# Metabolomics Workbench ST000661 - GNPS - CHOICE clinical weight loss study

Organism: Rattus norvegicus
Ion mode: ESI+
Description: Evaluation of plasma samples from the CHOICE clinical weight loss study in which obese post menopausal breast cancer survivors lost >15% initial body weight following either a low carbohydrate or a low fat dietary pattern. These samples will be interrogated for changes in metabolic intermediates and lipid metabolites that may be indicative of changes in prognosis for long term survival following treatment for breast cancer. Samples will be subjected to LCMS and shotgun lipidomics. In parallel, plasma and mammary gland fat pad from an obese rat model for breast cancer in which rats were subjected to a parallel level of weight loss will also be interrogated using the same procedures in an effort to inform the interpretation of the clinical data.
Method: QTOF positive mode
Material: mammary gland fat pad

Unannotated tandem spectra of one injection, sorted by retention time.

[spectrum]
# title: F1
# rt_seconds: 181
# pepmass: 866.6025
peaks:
peak 184.0742 I=0.405
peak 195.0383 I=0.111
peak 293.2092 I=0.657
peak 367.2449 I=0.076
peak 407.2831 I=0.080
peak 505.3647 I=0.806
peak 521.3459 I=1.000
peak 521.4236 I=0.091
peak 672.3917 I=0.826
peak 830.4924 I=0.115
peak 848.4897 I=0.580
peak 848.5075 I=0.522

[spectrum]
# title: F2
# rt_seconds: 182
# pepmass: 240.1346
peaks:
peak 85.0399 I=0.167
peak 113.0733 I=0.043
peak 127.0859 I=0.709
peak 198.0859 I=0.057
peak 240.1337 I=1.000

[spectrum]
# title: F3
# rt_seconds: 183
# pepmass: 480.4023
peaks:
peak 136.0755 I=0.055
peak 177.0883 I=0.063
peak 195.0354 I=0.044
peak 286.3145 I=0.499
peak 355.0632 I=0.089
peak 403.3567 I=0.126
peak 427.3533 I=0.162
peak 439.2159 I=0.197
peak 444.3799 I=0.638
peak 445.3732 I=0.099
peak 462.3640 I=0.135
peak 462.3979 I=0.499
peak 462.4157 I=0.068
peak 480.4076 I=1.000

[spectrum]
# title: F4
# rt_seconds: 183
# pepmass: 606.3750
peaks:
peak 141.0535 I=0.017
peak 155.0107 I=0.012
peak 184.0734 I=0.039
peak 184.0943 I=0.019
peak 215.0928 I=0.459
peak 217.0192 I=0.096
peak 218.0245 I=0.080
peak 294.3140 I=0.118
peak 295.0526 I=0.033
peak 392.2909 I=0.404
peak 392.3097 I=0.066
peak 412.0280 I=0.029
peak 412.0595 I=0.029
peak 465.3560 I=0.101
peak 465.3844 I=0.041
peak 588.0540 I=0.057
peak 588.3722 I=0.034
peak 606.3760 I=1.000

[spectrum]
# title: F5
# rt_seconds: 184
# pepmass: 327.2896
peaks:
peak 135.1182 I=0.056
peak 215.0262 I=0.163
peak 251.0446 I=0.025
peak 281.2470 I=0.134
peak 327.2931 I=1.000

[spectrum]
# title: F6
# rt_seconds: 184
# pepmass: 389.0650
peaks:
peak 116.9690 I=0.303
peak 134.9792 I=0.042
peak 152.9897 I=0.025
peak 195.0371 I=1.000
peak 371.0534 I=0.194
peak 389.0651 I=0.048

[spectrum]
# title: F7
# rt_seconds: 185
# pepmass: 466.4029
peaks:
peak 59.0642 I=0.131
peak 239.1543 I=0.075
peak 294.3155 I=0.418
peak 294.3417 I=0.335
peak 312.3191 I=0.172
peak 312.3358 I=0.237
peak 392.2887 I=0.097
peak 392.3138 I=0.097
peak 448.3136 I=0.181
peak 448.3349 I=0.206
peak 448.3881 I=0.052
peak 449.3803 I=0.052
peak 466.4029 I=1.000

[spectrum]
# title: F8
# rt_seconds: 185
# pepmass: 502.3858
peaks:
peak 442.3625 I=0.586
peak 443.2681 I=0.324
peak 484.3724 I=1.000

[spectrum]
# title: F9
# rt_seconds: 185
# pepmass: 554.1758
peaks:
peak 73.0491 I=0.032
peak 207.0309 I=0.141
peak 223.0637 I=0.480
peak 267.0000 I=0.201
peak 267.0221 I=0.044
peak 281.0512 I=0.292
peak 285.0123 I=0.036
peak 297.0829 I=0.032
peak 299.0619 I=0.032
peak 341.0263 I=0.043
peak 355.0714 I=0.899
peak 371.1025 I=1.000
peak 445.1352 I=0.079
peak 519.1356 I=0.032
peak 519.1514 I=0.080
peak 537.1633 I=0.098
peak 554.1760 I=0.142

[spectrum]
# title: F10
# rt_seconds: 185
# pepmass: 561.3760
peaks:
peak 166.0947 I=0.021
peak 189.1229 I=0.011
peak 195.0278 I=0.017
peak 217.0193 I=0.154
peak 238.1083 I=0.026
peak 267.1953 I=0.014
peak 367.2571 I=0.071
peak 429.2762 I=0.009
peak 501.2741 I=0.009
peak 501.3528 I=0.179
peak 525.3911 I=0.038
peak 543.3364 I=0.010
peak 543.4581 I=0.029
peak 561.3759 I=1.000

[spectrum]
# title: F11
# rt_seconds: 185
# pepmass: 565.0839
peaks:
peak 116.9685 I=0.036
peak 195.0357 I=0.325
peak 268.9543 I=0.039
peak 295.0005 I=0.028
peak 310.9972 I=0.056
peak 329.0087 I=0.146
peak 353.0464 I=0.029
peak 371.0542 I=1.000
peak 565.0813 I=0.099

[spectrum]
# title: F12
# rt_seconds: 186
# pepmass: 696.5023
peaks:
peak 59.0641 I=0.038
peak 184.0745 I=0.098
peak 217.0238 I=0.060
peak 227.1266 I=0.099
peak 399.2405 I=0.327
peak 489.3478 I=0.054
peak 491.3759 I=0.290
peak 502.3919 I=0.263
peak 507.3499 I=0.055
peak 507.3762 I=0.363
peak 581.5641 I=0.079
peak 601.0242 I=0.060
peak 627.4617 I=0.082
peak 661.4448 I=0.126
peak 661.4661 I=0.291
peak 661.5186 I=0.042
peak 679.4966 I=0.170
peak 696.5034 I=1.000

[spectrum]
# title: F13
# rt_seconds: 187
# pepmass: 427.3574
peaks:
peak 69.0755 I=0.033
peak 137.0958 I=0.031
peak 163.1120 I=0.034
peak 165.0909 I=0.345
peak 175.0457 I=0.141
peak 175.0614 I=0.069
peak 203.1164 I=0.056
peak 205.1209 I=0.088
peak 217.0122 I=0.081
peak 231.1417 I=0.033
peak 231.1516 I=0.053
peak 232.9886 I=0.110
peak 293.2343 I=0.075
peak 307.2496 I=0.124
peak 367.3015 I=0.059
peak 371.3011 I=0.034
peak 399.3685 I=0.070
peak 427.3549 I=1.000

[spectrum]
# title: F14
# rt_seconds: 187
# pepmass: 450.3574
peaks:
peak 195.0332 I=0.117
peak 307.2486 I=0.147
peak 307.3005 I=0.049
peak 308.2434 I=0.393
peak 352.3245 I=0.105
peak 390.2624 I=0.276
peak 408.3751 I=0.113
peak 414.3905 I=0.057
peak 415.3602 I=0.399
peak 433.3796 I=0.087
peak 450.3625 I=1.000

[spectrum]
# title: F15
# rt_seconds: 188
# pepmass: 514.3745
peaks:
peak 95.0881 I=0.198
peak 95.0990 I=0.074
peak 111.1153 I=0.193
peak 123.1163 I=0.084
peak 135.0596 I=0.088
peak 137.1413 I=0.044
peak 149.0954 I=0.070
peak 153.0905 I=0.403
peak 335.3203 I=0.035
peak 341.0102 I=0.070
peak 403.0230 I=0.057
peak 403.0456 I=0.152
peak 419.0598 I=0.078
peak 454.2477 I=0.081
peak 470.3721 I=0.330
peak 479.3587 I=0.166
peak 497.3886 I=0.169
peak 514.3672 I=1.000

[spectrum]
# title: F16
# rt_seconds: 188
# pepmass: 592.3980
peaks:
peak 127.0807 I=0.039
peak 155.0184 I=0.043
peak 201.1109 I=0.238
peak 294.3204 I=0.120
peak 307.3027 I=0.052
peak 392.2944 I=0.432
peak 451.3766 I=0.054
peak 466.3286 I=0.140
peak 491.1978 I=0.038
peak 532.2310 I=0.064
peak 532.3393 I=0.039
peak 534.3754 I=0.040
peak 539.4368 I=0.030
peak 551.2593 I=0.050
peak 551.3256 I=0.030
peak 557.4501 I=0.030
peak 574.3776 I=0.072
peak 592.3969 I=1.000

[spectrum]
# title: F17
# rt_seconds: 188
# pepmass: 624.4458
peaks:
peak 165.0898 I=0.479
peak 215.0888 I=0.021
peak 341.1196 I=0.039
peak 429.3707 I=0.024
peak 430.3212 I=0.024
peak 431.0677 I=0.024
peak 431.3894 I=1.000
peak 431.4240 I=0.023
peak 564.2400 I=0.027
peak 606.3804 I=0.053
peak 607.4158 I=0.235
peak 624.4423 I=0.724

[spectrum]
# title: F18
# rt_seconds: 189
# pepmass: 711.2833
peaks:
peak 232.9801 I=0.047
peak 324.9093 I=0.134
peak 367.2849 I=0.037
peak 427.0108 I=1.000
peak 445.0221 I=0.060
peak 711.2840 I=0.878

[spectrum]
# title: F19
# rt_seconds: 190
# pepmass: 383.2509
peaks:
peak 323.2265 I=1.000
peak 324.2286 I=0.040
peak 341.2356 I=0.102
peak 383.2564 I=0.220

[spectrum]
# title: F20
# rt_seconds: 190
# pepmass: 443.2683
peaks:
peak 309.2100 I=1.000
peak 323.2277 I=0.226
peak 327.2208 I=0.073
peak 341.2365 I=0.021
peak 383.2488 I=0.136
peak 383.2820 I=0.025
peak 443.2701 I=0.707

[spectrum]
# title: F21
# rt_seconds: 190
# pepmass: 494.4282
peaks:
peak 121.0954 I=0.093
peak 309.2064 I=0.248
peak 309.2151 I=0.298
peak 363.3282 I=1.000
peak 388.3569 I=0.362
peak 388.3689 I=0.270
peak 418.3705 I=0.202
peak 433.3730 I=0.353
peak 434.2059 I=0.588
peak 434.3687 I=0.559
peak 436.3808 I=0.354
peak 448.3833 I=0.538
peak 451.3813 I=0.360
peak 458.3595 I=0.181
peak 476.3724 I=0.947
peak 476.4067 I=0.771
peak 477.2186 I=0.185
peak 477.3874 I=0.123

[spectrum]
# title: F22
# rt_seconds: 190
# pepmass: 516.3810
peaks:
peak 458.3655 I=0.072
peak 516.3823 I=1.000

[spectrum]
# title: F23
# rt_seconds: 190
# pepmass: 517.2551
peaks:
peak 148.8904 I=0.025
peak 190.9368 I=0.009
peak 195.0363 I=0.008
peak 232.9835 I=0.334
peak 250.9929 I=0.030
peak 323.2181 I=0.007
peak 323.2258 I=0.026
peak 411.0878 I=0.011
peak 415.1433 I=0.015
peak 483.3479 I=0.024
peak 485.3397 I=0.009
peak 515.6107 I=0.022
peak 517.2549 I=1.000

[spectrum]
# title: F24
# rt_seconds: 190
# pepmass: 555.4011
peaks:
peak 59.0621 I=0.021
peak 59.0692 I=0.031
peak 148.8910 I=0.017
peak 203.0421 I=0.039
peak 211.0347 I=0.040
peak 224.0620 I=0.102
peak 266.9985 I=0.134
peak 267.9979 I=0.168
peak 311.2947 I=0.072
peak 355.0675 I=0.138
peak 356.0759 I=0.574
peak 364.2044 I=0.078
peak 371.0947 I=0.132
peak 372.1010 I=0.231
peak 372.1212 I=0.079
peak 495.3257 I=0.030
peak 538.3891 I=0.032
peak 555.3994 I=1.000

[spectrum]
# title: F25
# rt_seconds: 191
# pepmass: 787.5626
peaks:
peak 309.2107 I=0.267
peak 327.2205 I=0.022
peak 383.2478 I=0.100
peak 401.2595 I=0.059
peak 443.2693 I=0.980
peak 635.4937 I=0.084
peak 653.5035 I=0.104
peak 727.5406 I=0.374
peak 787.5610 I=1.000

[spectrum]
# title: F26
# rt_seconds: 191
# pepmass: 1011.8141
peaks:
peak 309.2107 I=0.059
peak 383.2473 I=0.021
peak 635.4903 I=0.033
peak 653.5027 I=0.033
peak 667.5195 I=0.979
peak 727.5408 I=0.148
peak 1011.8133 I=1.000

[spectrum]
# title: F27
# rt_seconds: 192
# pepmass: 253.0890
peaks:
peak 59.0641 I=0.446
peak 88.9380 I=0.027
peak 114.9538 I=0.030
peak 116.9684 I=0.763
peak 134.9784 I=0.075
peak 152.9893 I=0.033
peak 195.0356 I=1.000
peak 253.0887 I=0.075

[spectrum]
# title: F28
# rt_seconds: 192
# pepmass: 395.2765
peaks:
peak 84.0883 I=0.009
peak 98.9398 I=0.038
peak 114.9367 I=0.014
peak 140.9878 I=0.046
peak 141.0031 I=0.012
peak 158.9891 I=0.031
peak 171.1036 I=0.017
peak 201.0439 I=0.441
peak 201.0695 I=0.009
peak 233.9944 I=0.025
peak 293.0169 I=0.017
peak 294.0042 I=0.011
peak 395.2767 I=1.000

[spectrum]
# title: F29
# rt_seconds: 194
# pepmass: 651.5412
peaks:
peak 167.0856 I=0.016
peak 184.0760 I=0.044
peak 195.0377 I=0.017
peak 293.2282 I=0.027
peak 307.2512 I=0.021
peak 324.2327 I=0.029
peak 326.2335 I=0.022
peak 367.2607 I=0.023
peak 367.2834 I=0.058
peak 369.3439 I=0.058
peak 399.2912 I=0.104
peak 515.3123 I=0.082
peak 591.2908 I=0.010
peak 592.5020 I=0.059
peak 592.5383 I=0.039
peak 610.5108 I=0.074
peak 633.5301 I=0.045
peak 651.5421 I=1.000

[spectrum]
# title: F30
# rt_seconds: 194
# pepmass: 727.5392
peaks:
peak 309.2113 I=0.165
peak 323.2222 I=0.051
peak 383.2450 I=0.068
peak 443.0043 I=0.023
peak 443.2677 I=0.077
peak 533.3554 I=0.043
peak 544.4041 I=0.044
peak 607.4996 I=0.077
peak 649.5171 I=0.028
peak 665.4098 I=0.025
peak 667.5197 I=1.000
peak 668.3961 I=0.022
peak 727.5490 I=0.071

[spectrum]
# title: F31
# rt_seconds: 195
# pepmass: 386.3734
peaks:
peak 59.0643 I=1.000
peak 101.0630 I=0.027
peak 120.0623 I=0.026
peak 129.0557 I=0.066
peak 133.1030 I=0.035
peak 191.1470 I=0.042
peak 192.1151 I=0.024
peak 308.2437 I=0.060
peak 308.2574 I=0.024
peak 326.2109 I=0.049
peak 326.2384 I=0.111
peak 327.2223 I=0.105
peak 345.2253 I=0.025
peak 368.3203 I=0.072
peak 368.3424 I=0.092
peak 386.3725 I=0.222

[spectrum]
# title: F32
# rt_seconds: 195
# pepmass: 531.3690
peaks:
peak 59.0629 I=0.006
peak 116.9734 I=0.007
peak 195.0361 I=0.011
peak 195.0978 I=0.018
peak 217.0168 I=0.032
peak 250.1772 I=0.125
peak 337.2739 I=0.015
peak 388.9904 I=0.005
peak 389.3048 I=0.005
peak 411.0316 I=0.008
peak 421.3562 I=0.006
peak 427.2129 I=0.011
peak 471.0561 I=0.009
peak 471.2465 I=0.013
peak 471.3067 I=0.025
peak 513.3506 I=0.028
peak 529.6989 I=0.021
peak 531.3649 I=1.000

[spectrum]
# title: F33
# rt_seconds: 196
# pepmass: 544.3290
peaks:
peak 171.0658 I=0.199
peak 213.0771 I=0.249
peak 217.0178 I=0.766
peak 343.2978 I=0.116
peak 350.3032 I=0.176
peak 389.3403 I=0.080
peak 411.3087 I=0.127
peak 414.3130 I=0.068
peak 414.3292 I=0.119
peak 440.2179 I=0.070
peak 449.3728 I=0.085
peak 491.3747 I=0.079
peak 503.3712 I=1.000
peak 509.0863 I=0.136
peak 509.3658 I=0.141
peak 509.3977 I=0.091
peak 527.0951 I=0.134
peak 544.3351 I=0.669

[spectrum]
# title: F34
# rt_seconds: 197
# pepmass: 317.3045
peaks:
peak 57.0369 I=0.304
peak 57.0746 I=0.227
peak 71.0890 I=0.172
peak 71.0959 I=0.107
peak 75.0474 I=0.518
peak 85.1036 I=0.127
peak 93.0567 I=0.384
peak 99.1189 I=0.041
peak 117.0722 I=0.015
peak 121.0990 I=0.015
peak 155.1780 I=0.068
peak 256.9681 I=0.138
peak 317.3083 I=1.000

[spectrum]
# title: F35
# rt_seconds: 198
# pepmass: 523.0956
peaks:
peak 73.0471 I=0.124
peak 195.0417 I=0.032
peak 223.0602 I=0.338
peak 301.0389 I=0.081
peak 341.0241 I=0.193
peak 384.9533 I=0.182
peak 400.9828 I=1.000
peak 489.0527 I=0.732
peak 505.0956 I=0.496

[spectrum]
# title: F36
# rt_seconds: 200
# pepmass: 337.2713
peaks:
peak 279.0898 I=0.024
peak 319.3128 I=0.288
peak 337.2756 I=1.000

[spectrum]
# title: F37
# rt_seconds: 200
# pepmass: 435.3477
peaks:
peak 71.0911 I=0.133
peak 149.1305 I=0.028
peak 153.0551 I=0.112
peak 165.0987 I=0.029
peak 195.0365 I=0.363
peak 235.1299 I=0.035
peak 263.1673 I=0.165
peak 266.3228 I=0.111
peak 299.2018 I=0.117
peak 323.2187 I=0.122
peak 333.2584 I=0.082
peak 334.2699 I=0.248
peak 347.2618 I=0.168
peak 379.2846 I=0.044
peak 417.3298 I=0.069
peak 435.3493 I=1.000

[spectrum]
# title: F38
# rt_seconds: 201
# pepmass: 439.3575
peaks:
peak 59.0663 I=0.125
peak 111.0946 I=0.228
peak 135.1180 I=0.189
peak 229.1882 I=0.410
peak 421.3528 I=1.000

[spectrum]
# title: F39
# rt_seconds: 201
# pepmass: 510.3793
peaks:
peak 184.0752 I=0.020
peak 209.1119 I=0.062
peak 338.3343 I=0.040
peak 369.3387 I=0.299
peak 414.3359 I=0.029
peak 432.3427 I=0.060
peak 450.3582 I=0.031
peak 492.3427 I=0.192
peak 492.3612 I=0.404
peak 492.3848 I=0.096
peak 510.3758 I=1.000

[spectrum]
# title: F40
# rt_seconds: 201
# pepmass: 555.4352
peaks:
peak 59.0650 I=0.209
peak 59.0726 I=0.046
peak 195.0482 I=0.111
peak 208.0363 I=0.029
peak 223.0644 I=0.060
peak 355.0698 I=0.169
peak 356.0721 I=0.151
peak 361.3174 I=0.076
peak 371.1108 I=0.077
peak 372.1063 I=0.489
peak 555.4320 I=1.000

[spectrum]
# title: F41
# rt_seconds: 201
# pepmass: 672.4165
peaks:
peak 116.9704 I=0.053
peak 195.0377 I=0.279
peak 442.3616 I=0.026
peak 442.3741 I=0.078
peak 460.3814 I=0.528
peak 478.3670 I=0.054
peak 478.3920 I=1.000
peak 531.4116 I=0.142
peak 654.4152 I=0.063
peak 672.4262 I=0.819

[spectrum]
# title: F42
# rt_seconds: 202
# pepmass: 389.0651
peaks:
peak 116.9687 I=0.309
peak 134.9793 I=0.042
peak 195.0361 I=1.000
peak 371.0557 I=0.194
peak 389.0656 I=0.055

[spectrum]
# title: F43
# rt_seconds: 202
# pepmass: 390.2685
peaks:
peak 116.9690 I=0.256
peak 117.9720 I=0.085
peak 134.9790 I=0.064
peak 135.9842 I=0.030
peak 195.0363 I=0.467
peak 196.0395 I=0.479
peak 348.1312 I=0.048
peak 349.2414 I=1.000
peak 367.2496 I=0.052
peak 372.0605 I=0.209
peak 390.2653 I=0.035

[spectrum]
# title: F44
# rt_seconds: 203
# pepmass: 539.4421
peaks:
peak 59.0634 I=0.289
peak 504.3768 I=0.050
peak 521.3923 I=0.034
peak 539.4413 I=1.000

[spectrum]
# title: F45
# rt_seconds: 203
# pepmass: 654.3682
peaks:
peak 353.1879 I=0.060
peak 525.2141 I=0.026
peak 581.2758 I=0.167
peak 637.3406 I=1.000
peak 654.3651 I=0.120

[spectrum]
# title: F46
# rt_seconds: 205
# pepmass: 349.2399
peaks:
peak 56.9704 I=0.049
peak 279.9520 I=0.054
peak 349.2415 I=1.000

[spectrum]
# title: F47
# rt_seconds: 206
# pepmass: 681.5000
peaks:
peak 85.1045 I=0.016
peak 89.0633 I=0.029
peak 133.0863 I=0.047
peak 201.0419 I=0.038
peak 341.3409 I=0.022
peak 451.3723 I=0.124
peak 469.3869 I=0.097
peak 487.3629 I=0.095
peak 487.3960 I=0.724
peak 604.2466 I=0.019
peak 621.2821 I=0.029
peak 621.3708 I=0.019
peak 628.4658 I=0.098
peak 646.4796 I=0.040
peak 663.4140 I=0.020
peak 672.9814 I=0.185
peak 679.4067 I=0.031
peak 681.4964 I=1.000

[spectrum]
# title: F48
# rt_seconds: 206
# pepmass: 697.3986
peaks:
peak 217.0177 I=0.576
peak 503.3710 I=1.000
peak 581.2425 I=0.040
peak 637.3047 I=0.076
peak 697.4011 I=0.688

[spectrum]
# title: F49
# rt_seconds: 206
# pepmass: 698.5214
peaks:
peak 217.0194 I=0.454
peak 218.0197 I=0.084
peak 335.2563 I=0.062
peak 351.2565 I=0.053
peak 489.3561 I=0.056
peak 491.3761 I=0.038
peak 503.3721 I=0.203
peak 504.3742 I=0.716
peak 529.3914 I=0.141
peak 545.3766 I=0.059
peak 582.2362 I=0.054
peak 587.0355 I=0.048
peak 595.4717 I=0.045
peak 611.4767 I=0.048
peak 613.4839 I=0.084
peak 629.4799 I=0.184
peak 638.1427 I=0.039
peak 698.5181 I=1.000

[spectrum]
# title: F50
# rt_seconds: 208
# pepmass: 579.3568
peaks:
peak 327.0372 I=0.014
peak 328.0367 I=0.021
peak 363.2578 I=0.510
peak 381.2663 I=0.126
peak 385.2046 I=0.024
peak 406.0887 I=0.025
peak 439.3340 I=0.018
peak 445.3775 I=0.018
peak 483.3126 I=0.152
peak 501.3263 I=0.270
peak 503.3672 I=0.018
peak 519.3326 I=0.067
peak 519.3715 I=0.020
peak 543.3423 I=0.157
peak 561.3264 I=0.020
peak 561.3538 I=0.104
peak 577.5396 I=0.017
peak 579.3582 I=1.000

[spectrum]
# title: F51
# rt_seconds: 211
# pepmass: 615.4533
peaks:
peak 89.0616 I=0.036
peak 133.0856 I=0.052
peak 177.1117 I=0.041
peak 195.0356 I=0.020
peak 221.1370 I=0.027
peak 341.3424 I=0.019
peak 385.3763 I=0.021
peak 421.2239 I=0.029
peak 421.3293 I=0.020
peak 495.2281 I=0.018
peak 555.2677 I=0.020
peak 555.3089 I=0.017
peak 555.3599 I=0.024
peak 597.2440 I=0.018
peak 597.4065 I=0.023
peak 606.9432 I=0.168
peak 606.9791 I=0.021
peak 615.4553 I=1.000

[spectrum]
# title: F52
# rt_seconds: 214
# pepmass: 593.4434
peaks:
peak 89.0630 I=0.043
peak 133.0857 I=0.043
peak 177.1125 I=0.030
peak 195.0342 I=0.028
peak 265.1692 I=0.026
peak 341.3380 I=0.032
peak 353.2188 I=0.019
peak 355.8019 I=0.024
peak 399.2225 I=0.043
peak 399.3325 I=0.018
peak 450.2790 I=0.025
peak 458.7808 I=0.024
peak 533.3228 I=0.029
peak 575.4025 I=0.021
peak 584.9286 I=0.201
peak 591.3644 I=0.022
peak 591.5500 I=0.028
peak 593.4432 I=1.000

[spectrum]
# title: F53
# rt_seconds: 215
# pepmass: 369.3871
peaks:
peak 57.0738 I=0.018
peak 81.0718 I=0.016
peak 135.1189 I=0.020
peak 257.1194 I=0.095
peak 310.3014 I=0.015
peak 313.1743 I=0.077
peak 313.1889 I=0.083
peak 324.3278 I=0.693
peak 369.3867 I=1.000

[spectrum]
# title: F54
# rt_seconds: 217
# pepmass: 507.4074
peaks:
peak 181.0486 I=0.156
peak 195.0388 I=0.284
peak 289.2133 I=0.047
peak 293.1803 I=0.048
peak 313.1994 I=0.074
peak 313.2818 I=0.074
peak 429.3331 I=0.441
peak 447.2686 I=0.088
peak 447.2926 I=0.137
peak 447.3586 I=0.577
peak 465.3473 I=0.090
peak 465.3686 I=0.090
peak 471.3759 I=0.120
peak 489.3728 I=0.092
peak 489.3899 I=0.113
peak 489.4148 I=0.061
peak 490.3715 I=0.184
peak 507.4081 I=1.000

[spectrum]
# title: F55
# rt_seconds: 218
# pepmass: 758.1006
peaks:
peak 135.0623 I=0.023
peak 197.0774 I=0.200
peak 259.0929 I=0.053
peak 584.9805 I=1.000
peak 585.0220 I=0.072
peak 645.0261 I=0.097
peak 646.9988 I=0.675
peak 647.0305 I=0.109
peak 663.0342 I=0.506
peak 709.0063 I=0.021
peak 709.0326 I=0.095
peak 723.0643 I=0.735
peak 741.0542 I=0.022
peak 741.0888 I=0.054
peak 758.1097 I=0.590

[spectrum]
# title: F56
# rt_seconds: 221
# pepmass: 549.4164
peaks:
peak 89.0611 I=0.068
peak 133.0933 I=0.028
peak 177.1127 I=0.096
peak 211.1405 I=0.052
peak 221.1504 I=0.018
peak 265.1628 I=0.039
peak 293.2031 I=0.062
peak 531.4415 I=0.111
peak 540.8959 I=0.205
peak 540.9161 I=0.042
peak 549.4153 I=1.000

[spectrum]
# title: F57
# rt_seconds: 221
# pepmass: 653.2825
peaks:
peak 273.0376 I=0.011
peak 329.0982 I=0.034
peak 353.0001 I=0.025
peak 385.1630 I=0.012
peak 409.0639 I=0.037
peak 485.0909 I=0.018
peak 541.1575 I=0.147
peak 597.2186 I=0.290
peak 651.2053 I=0.010
peak 653.2823 I=1.000

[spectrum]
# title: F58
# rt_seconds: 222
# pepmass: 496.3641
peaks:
peak 83.0871 I=0.092
peak 137.0577 I=0.089
peak 139.0366 I=0.105
peak 156.0661 I=0.886
peak 376.2500 I=0.049
peak 419.3554 I=0.208
peak 461.3536 I=0.163
peak 461.3647 I=0.478
peak 461.3833 I=0.109
peak 462.3578 I=0.701
peak 496.3607 I=1.000

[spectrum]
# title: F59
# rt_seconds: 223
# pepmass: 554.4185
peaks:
peak 59.0647 I=0.142
peak 59.0888 I=0.024
peak 73.0484 I=0.009
peak 266.9953 I=0.110
peak 281.0506 I=0.200
peak 371.0946 I=0.270
peak 463.1226 I=0.022
peak 519.3687 I=0.095
peak 554.4248 I=1.000

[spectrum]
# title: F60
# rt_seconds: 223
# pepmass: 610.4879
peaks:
peak 311.2919 I=0.639
peak 416.2108 I=0.216
peak 592.3207 I=0.077
peak 592.3972 I=0.207
peak 593.4414 I=0.090
peak 593.4671 I=0.297
peak 610.4932 I=1.000
